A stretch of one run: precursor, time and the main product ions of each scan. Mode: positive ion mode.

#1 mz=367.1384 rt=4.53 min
173.096: 0.298
201.091: 0.313
215.107: 0.418
229.122: 0.294
243.101: 0.466
257.118: 0.331
261.110: 0.336
271.097: 0.308
289.108: 0.460
303.123: 0.545
307.122: 0.292
321.135: 0.385
331.118: 0.419
335.122: 0.426
335.160: 0.314
349.131: 0.609
349.172: 0.307
367.141: 1.000

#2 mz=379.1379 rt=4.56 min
185.096: 0.159
199.111: 0.166
227.107: 0.224
241.122: 0.173
255.101: 0.219
269.118: 0.162
273.113: 0.190
287.129: 0.202
301.109: 0.199
315.124: 0.234
319.123: 0.181
333.135: 0.250
343.118: 0.165
347.122: 0.272
347.160: 0.310
361.131: 0.335
361.171: 0.237
379.141: 1.000

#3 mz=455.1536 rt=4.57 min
201.091: 0.307
227.107: 0.398
239.107: 0.358
243.102: 0.354
269.117: 0.392
271.097: 0.369
285.111: 0.381
299.092: 0.324
313.107: 0.340
317.102: 0.325
331.118: 0.422
359.112: 0.495
377.122: 0.528
391.141: 0.385
405.117: 0.443
423.132: 0.351
437.144: 0.454
455.148: 1.000

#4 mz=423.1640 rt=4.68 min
211.112: 0.244
213.091: 0.235
239.107: 0.236
271.097: 0.236
285.113: 0.303
299.129: 0.370
313.145: 0.234
327.124: 0.280
331.122: 0.244
341.139: 0.254
345.137: 0.368
359.111: 0.255
359.152: 0.300
373.135: 0.269
387.145: 0.317
391.149: 0.466
405.161: 0.570
423.168: 1.000

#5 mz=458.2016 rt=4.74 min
285.112: 0.599
299.128: 0.542
317.102: 0.647
327.122: 0.581
345.096: 0.602
345.133: 0.785
363.105: 0.797
373.129: 0.577
377.122: 0.715
377.160: 0.728
391.094: 0.593
391.145: 0.639
395.129: 0.773
405.160: 1.000
409.105: 0.582
423.127: 0.991
423.168: 0.896
441.130: 0.611

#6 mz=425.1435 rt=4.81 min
213.091: 0.259
215.107: 0.270
227.107: 0.311
255.102: 0.295
259.096: 0.266
273.111: 0.331
301.106: 0.361
301.142: 0.264
315.122: 0.293
319.117: 0.266
329.101: 0.324
329.138: 0.279
347.112: 0.407
361.128: 0.413
393.117: 0.371
393.172: 0.258
407.129: 0.465
425.141: 1.000

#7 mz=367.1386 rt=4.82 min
173.096: 0.274
201.091: 0.291
215.107: 0.357
229.122: 0.273
243.101: 0.357
257.117: 0.308
261.113: 0.352
275.129: 0.279
289.108: 0.366
303.124: 0.396
321.133: 0.350
331.118: 0.276
331.155: 0.289
335.120: 0.354
335.160: 0.299
349.131: 0.471
349.169: 0.292
367.142: 1.000

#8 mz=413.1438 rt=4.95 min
173.096: 0.565
201.091: 0.620
215.107: 0.647
229.086: 0.592
243.101: 0.716
247.096: 0.640
257.118: 0.592
261.112: 0.583
271.097: 0.703
275.092: 0.689
289.107: 0.867
303.123: 0.589
317.102: 0.856
317.139: 0.644
335.113: 1.000
363.104: 0.728
378.164: 0.582
413.140: 0.590

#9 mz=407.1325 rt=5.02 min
215.107: 0.499
239.107: 0.523
243.101: 0.529
257.117: 0.595
271.097: 0.526
285.113: 0.754
299.128: 0.503
303.124: 0.558
313.107: 0.549
317.140: 0.468
331.119: 0.733
345.134: 0.706
349.131: 0.473
359.115: 0.470
363.145: 0.614
373.128: 0.570
377.125: 0.745
391.137: 1.000

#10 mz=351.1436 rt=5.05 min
157.101: 0.326
171.117: 0.306
199.111: 0.327
227.107: 0.351
229.122: 0.314
231.101: 0.285
241.123: 0.304
245.116: 0.373
259.132: 0.310
273.113: 0.394
287.128: 0.493
287.164: 0.328
305.140: 0.462
315.123: 0.288
319.126: 0.439
333.135: 0.657
333.173: 0.303
351.147: 1.000

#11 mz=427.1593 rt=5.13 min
201.091: 0.561
215.107: 0.668
229.087: 0.607
243.101: 0.838
247.096: 0.572
257.117: 0.679
271.097: 0.781
285.112: 0.833
289.107: 0.661
303.123: 0.840
313.107: 0.571
317.102: 0.630
331.118: 0.998
349.129: 1.000
363.145: 0.827
377.123: 0.566
409.146: 0.573
427.156: 0.768

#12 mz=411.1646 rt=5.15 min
213.091: 0.695
227.107: 0.758
231.101: 0.613
255.101: 0.620
259.096: 0.680
269.117: 0.749
273.112: 0.719
287.127: 0.920
301.108: 0.600
301.143: 0.587
315.123: 0.939
329.139: 0.572
333.135: 0.792
347.149: 0.738
361.130: 0.639
379.148: 0.732
393.158: 0.929
411.168: 1.000

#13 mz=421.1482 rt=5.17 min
227.106: 0.098
241.122: 0.091
255.101: 0.091
269.117: 0.125
297.112: 0.121
297.148: 0.094
311.128: 0.093
315.124: 0.104
343.118: 0.129
343.157: 0.093
357.133: 0.119
361.128: 0.105
375.142: 0.084
389.124: 0.152
389.177: 0.106
403.135: 0.158
403.189: 0.125
421.149: 1.000

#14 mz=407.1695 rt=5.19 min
227.106: 0.258
241.122: 0.262
255.101: 0.233
255.138: 0.235
269.117: 0.280
283.133: 0.278
301.144: 0.233
311.128: 0.242
315.124: 0.216
325.144: 0.211
329.139: 0.235
343.155: 0.311
357.137: 0.219
371.149: 0.264
375.154: 0.325
389.122: 0.241
389.163: 0.476
407.174: 1.000

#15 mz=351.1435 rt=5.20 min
157.101: 0.263
185.096: 0.250
199.112: 0.268
203.106: 0.278
217.122: 0.246
227.107: 0.317
231.101: 0.258
245.117: 0.366
259.133: 0.277
273.113: 0.390
287.128: 0.434
291.126: 0.280
305.139: 0.388
315.123: 0.253
319.124: 0.272
333.134: 0.522
333.173: 0.252
351.146: 1.000

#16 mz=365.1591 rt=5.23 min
171.117: 0.287
199.112: 0.358
213.127: 0.272
227.107: 0.349
241.122: 0.420
259.104: 0.320
259.134: 0.331
269.117: 0.342
273.113: 0.385
287.129: 0.444
301.144: 0.466
305.143: 0.293
319.156: 0.333
329.139: 0.352
333.142: 0.555
347.113: 0.272
347.151: 0.523
365.164: 1.000

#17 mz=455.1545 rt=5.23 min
227.106: 0.674
229.086: 0.729
243.102: 0.891
267.102: 0.757
271.097: 0.956
281.117: 0.692
285.112: 0.934
299.091: 0.762
299.128: 0.650
313.107: 0.870
313.143: 0.834
331.118: 0.807
341.139: 0.708
345.134: 0.724
359.109: 1.000
359.151: 0.787
363.104: 0.692
377.120: 0.854

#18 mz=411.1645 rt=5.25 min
213.091: 0.529
227.107: 0.668
241.122: 0.542
245.117: 0.626
255.101: 0.603
269.117: 0.626
273.113: 0.580
287.128: 0.986
301.108: 0.622
315.123: 1.000
329.139: 0.589
333.134: 0.927
347.150: 0.609
361.130: 0.690
375.144: 0.613
379.146: 0.649
393.159: 0.711
411.168: 0.854

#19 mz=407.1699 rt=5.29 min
227.107: 0.253
241.122: 0.284
255.138: 0.260
269.117: 0.282
283.097: 0.232
283.133: 0.333
301.145: 0.231
311.128: 0.267
315.125: 0.236
329.140: 0.338
343.155: 0.364
357.137: 0.221
361.166: 0.268
371.150: 0.281
375.153: 0.345
389.122: 0.205
389.164: 0.483
407.173: 1.000

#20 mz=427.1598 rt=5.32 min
173.096: 0.562
201.091: 0.653
215.107: 0.738
217.086: 0.619
227.107: 0.599
243.102: 0.711
257.118: 0.789
271.097: 0.779
275.125: 0.563
285.112: 0.805
289.108: 0.712
303.123: 0.816
317.103: 0.592
331.118: 1.000
349.129: 0.891
363.144: 0.577
377.122: 0.644
409.148: 0.619

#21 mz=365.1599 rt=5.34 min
157.101: 0.320
171.117: 0.317
199.112: 0.368
213.127: 0.354
227.107: 0.414
241.122: 0.471
245.117: 0.371
255.138: 0.351
259.133: 0.387
273.113: 0.400
287.128: 0.481
301.144: 0.613
305.141: 0.327
319.155: 0.504
329.139: 0.401
333.141: 0.400
347.150: 0.755
365.162: 1.000

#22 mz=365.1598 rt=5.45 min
157.101: 0.322
171.116: 0.298
173.096: 0.310
199.112: 0.329
227.107: 0.389
241.123: 0.403
245.117: 0.333
259.133: 0.393
269.118: 0.326
273.113: 0.350
287.128: 0.554
301.144: 0.592
305.141: 0.309
319.154: 0.397
329.139: 0.444
333.140: 0.335
347.150: 0.687
365.163: 1.000

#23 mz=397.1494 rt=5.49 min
114.091: 0.733
203.107: 0.380
217.086: 0.383
227.107: 0.428
231.102: 0.496
245.118: 0.476
255.102: 0.429
259.096: 0.447
273.111: 0.553
287.126: 0.419
291.122: 0.381
301.106: 0.653
319.116: 0.592
333.132: 0.473
347.111: 0.439
365.122: 0.411
379.134: 0.490
397.147: 1.000

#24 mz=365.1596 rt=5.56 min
199.112: 0.379
213.092: 0.298
213.127: 0.309
227.107: 0.368
241.123: 0.455
245.117: 0.299
259.133: 0.408
269.117: 0.363
273.113: 0.312
273.149: 0.308
287.129: 0.582
301.144: 0.578
305.141: 0.337
319.155: 0.476
329.139: 0.368
333.140: 0.335
347.150: 0.623
365.162: 1.000

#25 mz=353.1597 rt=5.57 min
159.117: 0.469
171.117: 0.495
173.096: 0.514
187.112: 0.605
201.091: 0.584
215.107: 0.737
229.123: 0.790
243.139: 0.559
247.096: 0.544
257.117: 0.635
261.111: 0.494
275.128: 0.862
289.144: 0.814
303.123: 0.487
307.155: 0.576
317.139: 0.762
335.150: 1.000
353.163: 0.831

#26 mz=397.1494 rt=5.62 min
173.096: 0.325
213.091: 0.367
217.086: 0.371
227.107: 0.347
231.102: 0.490
245.117: 0.359
255.101: 0.318
259.096: 0.453
273.112: 0.611
287.127: 0.392
291.122: 0.374
301.106: 0.481
301.143: 0.459
319.117: 0.609
333.133: 0.383
347.111: 0.343
379.135: 0.448
397.147: 1.000

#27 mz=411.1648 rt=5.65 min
213.091: 0.576
227.107: 0.655
229.122: 0.519
231.102: 0.537
241.123: 0.661
245.118: 0.581
255.102: 0.601
269.118: 0.715
273.113: 0.813
287.128: 0.935
301.108: 0.627
315.123: 0.849
319.118: 0.589
333.134: 1.000
347.150: 0.688
361.129: 0.744
379.142: 0.579
393.155: 0.649

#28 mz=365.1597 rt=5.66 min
171.117: 0.301
173.096: 0.285
199.111: 0.366
213.127: 0.310
227.106: 0.421
241.122: 0.485
245.117: 0.370
255.138: 0.323
259.133: 0.408
269.118: 0.382
287.128: 0.534
301.144: 0.606
305.140: 0.341
319.155: 0.412
329.139: 0.391
333.139: 0.341
347.150: 0.722
365.162: 1.000

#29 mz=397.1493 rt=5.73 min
213.091: 0.387
227.107: 0.373
231.102: 0.487
245.118: 0.413
259.095: 0.469
259.131: 0.383
273.110: 0.540
287.126: 0.397
301.105: 0.495
301.142: 0.475
319.116: 0.706
333.132: 0.377
337.127: 0.379
347.111: 0.427
351.142: 0.366
365.123: 0.395
379.134: 0.397
397.146: 1.000

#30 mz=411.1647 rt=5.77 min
213.091: 0.549
227.107: 0.644
241.122: 0.538
245.117: 0.543
255.102: 0.564
259.097: 0.477
269.117: 0.526
273.112: 0.746
287.128: 0.843
301.107: 0.544
315.123: 0.811
319.119: 0.456
333.134: 0.778
347.149: 0.478
361.129: 0.670
375.144: 0.466
393.154: 0.625
411.170: 1.000

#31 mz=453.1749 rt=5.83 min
213.092: 0.563
227.107: 0.737
241.122: 0.594
255.101: 0.702
269.118: 0.647
283.132: 0.543
287.128: 0.562
297.112: 0.734
311.128: 0.680
315.123: 0.748
329.139: 0.778
343.118: 0.650
357.133: 0.998
375.144: 1.000
385.125: 0.580
403.139: 0.637
421.155: 0.599
435.163: 0.595

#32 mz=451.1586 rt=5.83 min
239.107: 0.101
269.116: 0.085
281.116: 0.097
285.111: 0.091
295.132: 0.091
299.127: 0.094
309.147: 0.103
313.106: 0.107
327.126: 0.101
327.153: 0.087
341.137: 0.114
355.116: 0.092
355.154: 0.100
373.125: 0.135
419.128: 0.091
433.139: 0.119
433.201: 0.091
451.156: 1.000

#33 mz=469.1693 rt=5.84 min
215.107: 0.241
239.109: 0.240
243.101: 0.250
255.102: 0.247
267.101: 0.239
271.097: 0.252
285.112: 0.297
299.092: 0.263
299.128: 0.282
313.107: 0.302
313.143: 0.276
327.122: 0.261
331.117: 0.250
345.133: 0.257
359.109: 0.241
373.125: 0.270
391.136: 0.311
469.167: 1.000

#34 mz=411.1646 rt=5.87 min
213.091: 0.534
215.106: 0.494
227.107: 0.692
241.122: 0.520
245.117: 0.691
255.102: 0.640
269.117: 0.682
273.112: 0.700
287.128: 0.908
301.107: 0.583
301.144: 0.565
315.122: 0.833
333.133: 1.000
347.149: 0.624
361.128: 0.624
379.140: 0.595
393.152: 0.517
411.170: 0.973

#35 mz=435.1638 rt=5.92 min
241.123: 0.086
251.108: 0.081
269.117: 0.092
283.133: 0.106
297.112: 0.112
297.148: 0.086
311.128: 0.090
329.138: 0.100
339.124: 0.091
343.154: 0.080
357.133: 0.118
371.148: 0.114
375.144: 0.103
389.159: 0.087
403.139: 0.138
417.148: 0.157
417.196: 0.081
435.169: 1.000

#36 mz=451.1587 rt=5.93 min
173.096: 0.083
239.107: 0.081
253.123: 0.095
267.103: 0.088
285.111: 0.082
295.132: 0.102
299.127: 0.079
313.106: 0.102
313.143: 0.098
327.121: 0.110
327.158: 0.113
355.154: 0.098
373.125: 0.113
387.139: 0.084
401.167: 0.088
433.137: 0.103
433.199: 0.087
451.156: 1.000

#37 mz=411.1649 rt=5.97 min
213.091: 0.455
227.107: 0.593
231.102: 0.500
245.117: 0.502
255.101: 0.508
259.096: 0.433
269.117: 0.463
273.112: 0.603
287.128: 0.718
301.107: 0.447
305.138: 0.449
315.122: 0.686
333.134: 0.750
347.149: 0.452
361.128: 0.576
379.139: 0.471
393.155: 0.574
411.169: 1.000

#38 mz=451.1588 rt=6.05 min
173.096: 0.093
211.112: 0.096
227.107: 0.087
239.108: 0.099
253.123: 0.089
267.101: 0.089
295.131: 0.096
299.127: 0.099
309.147: 0.088
313.142: 0.117
327.121: 0.090
327.152: 0.089
341.137: 0.108
355.153: 0.116
373.124: 0.108
419.128: 0.139
433.136: 0.102
451.155: 1.000

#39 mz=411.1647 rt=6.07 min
173.096: 0.478
213.091: 0.478
227.107: 0.678
229.122: 0.434
245.117: 0.510
255.102: 0.557
269.117: 0.534
273.112: 0.686
287.128: 0.678
301.107: 0.433
301.144: 0.484
305.139: 0.466
315.122: 0.774
333.133: 0.851
347.149: 0.472
361.128: 0.568
393.152: 0.545
411.168: 1.000

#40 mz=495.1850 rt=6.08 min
83.049: 0.142
109.065: 0.141
189.091: 0.136
241.086: 0.125
269.118: 0.123
297.112: 0.137
311.128: 0.143
325.144: 0.115
339.123: 0.146
353.138: 0.116
357.130: 0.139
367.118: 0.122
371.149: 0.117
385.167: 0.115
399.142: 0.137
417.154: 0.172
463.163: 0.182
495.188: 1.000

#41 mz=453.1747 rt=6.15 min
227.107: 0.659
241.087: 0.668
253.123: 0.660
255.102: 0.747
269.117: 0.878
283.133: 0.655
287.128: 0.794
297.112: 0.830
297.148: 0.679
311.128: 0.848
315.123: 0.863
329.138: 0.963
343.118: 0.663
357.133: 1.000
375.144: 0.938
403.135: 0.737
421.151: 0.756
435.161: 0.655

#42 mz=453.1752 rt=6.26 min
241.122: 0.226
255.102: 0.247
269.117: 0.325
273.112: 0.233
283.132: 0.229
297.112: 0.335
301.143: 0.216
311.127: 0.262
315.122: 0.344
329.139: 0.256
343.117: 0.207
343.154: 0.214
357.132: 0.306
375.143: 0.422
403.135: 0.222
421.152: 0.239
435.160: 0.290
453.181: 1.000

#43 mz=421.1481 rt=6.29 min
223.113: 0.092
227.107: 0.116
241.122: 0.104
255.102: 0.099
269.117: 0.091
283.133: 0.128
297.149: 0.134
301.144: 0.090
315.159: 0.096
325.143: 0.130
343.117: 0.094
343.155: 0.156
357.170: 0.139
375.182: 0.095
385.165: 0.120
389.167: 0.090
403.180: 0.163
421.147: 1.000

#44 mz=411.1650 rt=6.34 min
199.112: 0.452
215.107: 0.439
227.107: 0.527
229.122: 0.455
231.102: 0.441
245.117: 0.510
255.101: 0.668
269.117: 0.463
273.112: 0.763
287.128: 0.658
301.107: 0.446
315.123: 0.694
319.117: 0.470
333.133: 0.777
361.128: 0.493
379.137: 0.524
393.151: 0.556
411.168: 1.000

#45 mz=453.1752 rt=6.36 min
213.092: 0.565
227.107: 0.555
241.123: 0.737
255.102: 0.690
269.118: 1.000
283.097: 0.534
283.133: 0.643
287.128: 0.618
297.112: 0.846
311.128: 0.678
315.123: 0.788
329.138: 0.710
343.118: 0.699
357.133: 0.893
375.145: 0.854
403.135: 0.705
421.150: 0.694
435.159: 0.614

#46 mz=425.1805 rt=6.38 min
213.091: 0.594
227.107: 0.854
241.123: 0.791
269.117: 0.801
273.112: 0.600
283.133: 0.637
287.128: 0.922
297.112: 0.621
301.107: 0.629
301.144: 0.918
311.128: 0.588
315.123: 0.781
329.138: 0.928
333.134: 0.626
347.149: 1.000
375.144: 0.885
407.171: 0.599
425.186: 0.923

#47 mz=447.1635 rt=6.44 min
157.101: 0.561
265.123: 0.567
269.118: 0.622
283.133: 0.761
293.117: 0.554
297.112: 0.549
297.148: 0.550
311.128: 0.779
325.143: 0.729
343.154: 0.617
353.138: 0.663
357.134: 0.563
371.150: 0.868
385.165: 0.658
399.141: 0.548
403.177: 0.571
417.157: 1.000
431.169: 0.761

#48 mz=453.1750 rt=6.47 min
213.092: 0.161
227.107: 0.210
255.101: 0.233
269.117: 0.202
283.133: 0.238
287.128: 0.225
297.112: 0.220
297.149: 0.183
311.128: 0.196
315.123: 0.248
329.139: 0.268
343.118: 0.181
357.133: 0.259
375.144: 0.294
403.134: 0.190
421.148: 0.223
435.157: 0.173
453.178: 1.000

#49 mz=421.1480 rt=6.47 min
227.107: 0.112
237.128: 0.119
241.122: 0.127
255.102: 0.106
255.138: 0.125
269.117: 0.108
283.133: 0.157
297.113: 0.105
297.149: 0.158
315.159: 0.128
325.143: 0.178
329.139: 0.119
343.117: 0.111
343.154: 0.203
357.169: 0.148
389.166: 0.113
403.177: 0.186
421.146: 1.000

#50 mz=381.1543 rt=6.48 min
171.117: 0.356
173.096: 0.400
215.107: 0.503
229.122: 0.420
243.101: 0.460
257.117: 0.465
261.112: 0.375
275.127: 0.431
285.111: 0.445
285.147: 0.376
303.122: 0.590
303.158: 0.383
317.137: 0.386
331.117: 0.363
335.148: 0.358
349.128: 0.399
363.142: 0.430
381.152: 1.000

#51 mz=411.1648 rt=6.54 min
213.092: 0.485
215.107: 0.432
227.107: 0.512
229.122: 0.483
231.101: 0.469
241.123: 0.458
245.117: 0.568
255.102: 0.473
273.112: 0.627
287.128: 0.560
301.107: 0.481
301.143: 0.442
305.139: 0.438
315.123: 0.621
333.134: 0.799
361.128: 0.500
393.149: 0.460
411.168: 1.000

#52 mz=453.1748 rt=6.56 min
215.106: 0.188
255.102: 0.239
255.138: 0.176
269.117: 0.191
283.097: 0.192
283.133: 0.221
287.128: 0.196
297.112: 0.219
297.149: 0.196
315.122: 0.248
329.138: 0.224
343.118: 0.204
357.132: 0.222
357.172: 0.195
361.128: 0.211
375.142: 0.204
421.146: 0.187
453.179: 1.000

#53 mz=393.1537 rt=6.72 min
227.107: 0.223
241.122: 0.182
255.101: 0.178
255.137: 0.168
269.116: 0.207
269.152: 0.209
273.112: 0.186
287.127: 0.176
297.147: 0.232
301.143: 0.174
315.121: 0.225
315.158: 0.213
329.174: 0.162
343.153: 0.161
361.127: 0.173
375.141: 0.182
375.180: 0.245
393.151: 1.000

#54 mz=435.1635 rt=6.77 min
241.123: 0.069
251.107: 0.084
269.116: 0.076
283.132: 0.090
297.111: 0.082
297.148: 0.107
311.126: 0.083
311.163: 0.093
325.143: 0.088
329.137: 0.070
339.158: 0.092
357.131: 0.098
357.169: 0.121
375.142: 0.081
403.133: 0.113
417.142: 0.074
417.198: 0.092
435.161: 1.000

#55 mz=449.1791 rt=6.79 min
239.107: 0.571
269.117: 0.547
283.133: 0.709
293.117: 0.527
297.149: 0.563
311.128: 0.575
325.144: 0.694
339.160: 0.521
343.153: 0.635
353.138: 0.893
371.149: 0.901
371.190: 0.603
385.163: 0.546
389.158: 0.519
399.139: 0.672
403.173: 0.573
417.154: 0.711
431.163: 1.000

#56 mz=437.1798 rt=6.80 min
229.122: 0.626
239.108: 0.602
253.123: 0.642
257.117: 0.608
267.138: 0.555
271.133: 0.660
281.117: 0.600
285.112: 0.719
299.128: 0.828
313.143: 0.915
317.139: 0.571
327.122: 0.723
331.154: 0.575
341.138: 0.840
359.149: 1.000
387.140: 0.665
405.158: 0.862
419.165: 0.633

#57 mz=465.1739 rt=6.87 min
215.106: 0.081
253.123: 0.099
257.116: 0.081
267.102: 0.085
281.117: 0.094
295.133: 0.103
299.128: 0.084
309.112: 0.082
309.148: 0.105
313.143: 0.085
327.123: 0.090
327.159: 0.106
341.140: 0.085
369.171: 0.110
387.138: 0.085
433.142: 0.116
447.152: 0.091
465.172: 1.000

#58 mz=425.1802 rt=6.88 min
199.112: 0.647
227.107: 0.918
241.122: 0.781
245.118: 0.663
255.102: 0.644
259.133: 0.654
269.117: 0.933
273.112: 0.733
283.132: 0.628
287.128: 0.999
297.112: 0.588
301.144: 0.856
315.123: 1.000
329.138: 0.870
333.134: 0.732
347.149: 0.827
375.144: 0.753
393.156: 0.704

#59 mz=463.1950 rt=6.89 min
105.070: 0.603
185.097: 0.589
237.129: 0.662
255.138: 0.620
297.149: 0.744
307.133: 0.586
321.147: 0.582
325.144: 0.890
339.160: 0.885
353.138: 0.600
357.171: 0.644
367.155: 0.843
385.167: 0.793
399.181: 0.612
403.179: 0.711
431.130: 0.626
431.173: 0.695
445.185: 1.000

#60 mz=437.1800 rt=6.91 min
211.112: 0.514
239.107: 0.521
253.123: 0.666
257.117: 0.556
267.102: 0.499
271.132: 0.631
281.117: 0.623
285.112: 0.499
299.128: 0.862
313.143: 0.643
317.138: 0.525
327.123: 0.574
331.154: 0.492
341.138: 0.645
359.149: 1.000
377.161: 0.567
405.155: 0.678
419.164: 0.529

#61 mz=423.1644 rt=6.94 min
211.112: 0.139
215.107: 0.150
225.092: 0.148
257.117: 0.143
271.132: 0.160
285.112: 0.185
285.148: 0.173
299.128: 0.186
303.123: 0.146
313.143: 0.168
317.138: 0.146
327.159: 0.167
331.117: 0.136
345.132: 0.197
345.170: 0.177
391.134: 0.162
405.198: 0.150
423.162: 1.000

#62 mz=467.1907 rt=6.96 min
173.096: 0.267
227.107: 0.277
241.123: 0.341
269.117: 0.396
283.133: 0.349
287.128: 0.269
301.143: 0.276
311.128: 0.341
315.123: 0.302
329.138: 0.352
343.154: 0.346
357.133: 0.371
371.147: 0.371
389.161: 0.344
417.147: 0.269
435.171: 0.296
449.178: 0.274
467.195: 1.000

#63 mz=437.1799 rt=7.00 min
225.128: 0.139
229.122: 0.136
239.107: 0.146
253.123: 0.158
257.118: 0.137
271.133: 0.149
281.117: 0.150
285.112: 0.137
299.128: 0.254
313.144: 0.182
317.139: 0.133
327.122: 0.182
341.138: 0.224
345.133: 0.148
359.149: 0.242
405.156: 0.194
419.162: 0.132
437.186: 1.000

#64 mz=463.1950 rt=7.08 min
107.085: 0.122
109.065: 0.137
223.112: 0.118
227.107: 0.118
265.123: 0.119
269.117: 0.123
283.133: 0.130
297.149: 0.145
311.128: 0.125
325.143: 0.181
339.159: 0.173
353.137: 0.121
367.154: 0.152
385.166: 0.199
413.158: 0.134
431.131: 0.142
445.182: 0.209
463.200: 1.000

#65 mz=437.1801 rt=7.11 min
227.108: 0.138
239.107: 0.142
253.123: 0.160
257.117: 0.142
271.133: 0.134
285.146: 0.134
299.128: 0.179
313.143: 0.174
327.122: 0.198
341.138: 0.204
341.175: 0.127
345.133: 0.166
359.149: 0.263
377.160: 0.161
387.140: 0.142
405.154: 0.179
419.162: 0.157
437.185: 1.000

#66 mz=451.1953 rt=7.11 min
211.112: 0.280
229.123: 0.248
253.123: 0.268
267.138: 0.326
281.117: 0.259
285.116: 0.241
295.133: 0.336
299.127: 0.272
313.143: 0.320
327.159: 0.329
341.138: 0.254
355.154: 0.407
359.149: 0.287
373.166: 0.377
401.160: 0.283
419.177: 0.265
433.187: 0.346
451.201: 1.000

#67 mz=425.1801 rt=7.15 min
123.080: 0.795
199.111: 0.576
215.107: 0.572
227.107: 0.795
241.123: 0.681
245.117: 0.649
255.102: 0.596
269.117: 0.751
273.112: 0.662
287.128: 1.000
301.143: 0.663
305.138: 0.578
315.122: 0.966
329.138: 0.846
333.133: 0.571
347.149: 0.961
375.141: 0.659
393.153: 0.572

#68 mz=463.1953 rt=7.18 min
107.085: 0.136
109.065: 0.126
173.096: 0.128
265.122: 0.135
279.138: 0.130
283.133: 0.133
307.133: 0.130
325.143: 0.175
339.159: 0.192
343.154: 0.127
353.139: 0.139
367.154: 0.167
385.164: 0.162
399.181: 0.122
413.159: 0.130
431.175: 0.131
445.186: 0.171
463.199: 1.000

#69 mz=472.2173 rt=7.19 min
257.117: 0.544
271.133: 0.441
285.112: 0.502
299.128: 0.694
303.123: 0.456
317.138: 0.586
327.123: 0.549
331.154: 0.532
345.133: 0.840
359.149: 0.729
363.144: 0.589
373.128: 0.466
377.159: 0.935
387.141: 0.482
391.179: 0.422
405.154: 0.878
423.167: 1.000
437.182: 0.768

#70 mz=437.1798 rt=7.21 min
215.107: 0.140
239.108: 0.152
253.123: 0.145
267.138: 0.127
271.133: 0.163
281.117: 0.128
285.112: 0.166
285.148: 0.160
299.128: 0.178
313.144: 0.214
327.122: 0.147
341.137: 0.152
341.175: 0.175
359.149: 0.203
387.140: 0.134
405.154: 0.166
419.162: 0.155
437.183: 1.000

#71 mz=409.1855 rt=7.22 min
211.112: 0.517
215.107: 0.505
229.122: 0.589
243.138: 0.531
253.123: 0.573
257.117: 0.610
271.133: 0.782
285.148: 0.751
299.128: 0.638
303.159: 0.478
313.144: 0.879
317.139: 0.566
331.154: 0.986
345.170: 0.598
359.149: 0.688
377.162: 0.601
391.176: 0.703
409.189: 1.000

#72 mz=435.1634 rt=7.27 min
223.113: 0.576
227.107: 0.559
237.127: 0.591
241.122: 0.613
269.118: 0.615
283.133: 0.662
297.113: 0.648
297.149: 0.929
311.128: 0.617
311.164: 0.739
339.160: 0.839
343.154: 0.631
357.132: 0.624
357.170: 1.000
371.187: 0.654
385.167: 0.572
403.132: 0.678
417.194: 0.921

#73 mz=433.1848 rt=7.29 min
209.132: 0.425
229.122: 0.398
253.123: 0.437
267.138: 0.581
281.153: 0.499
295.133: 0.617
309.148: 0.574
313.142: 0.414
323.127: 0.429
327.159: 0.544
337.143: 0.676
355.154: 0.841
355.191: 0.408
369.171: 0.463
373.165: 0.541
383.149: 0.566
401.161: 0.715
415.170: 1.000

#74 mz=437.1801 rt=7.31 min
211.113: 0.138
239.108: 0.134
253.122: 0.160
257.118: 0.146
271.133: 0.164
281.117: 0.183
285.112: 0.136
299.127: 0.174
313.143: 0.169
327.123: 0.181
341.138: 0.133
341.175: 0.152
345.134: 0.148
359.149: 0.235
387.137: 0.141
405.153: 0.184
419.163: 0.171
437.184: 1.000

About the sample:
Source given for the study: environmental samples
Instrument: Q Exactive
Method: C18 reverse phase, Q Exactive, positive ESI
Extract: solid phase extraction (PPL), methanol
Material: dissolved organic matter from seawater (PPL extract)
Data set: Lab ETNP 2017 and 2018
Tags: DOM, marine metabolomes
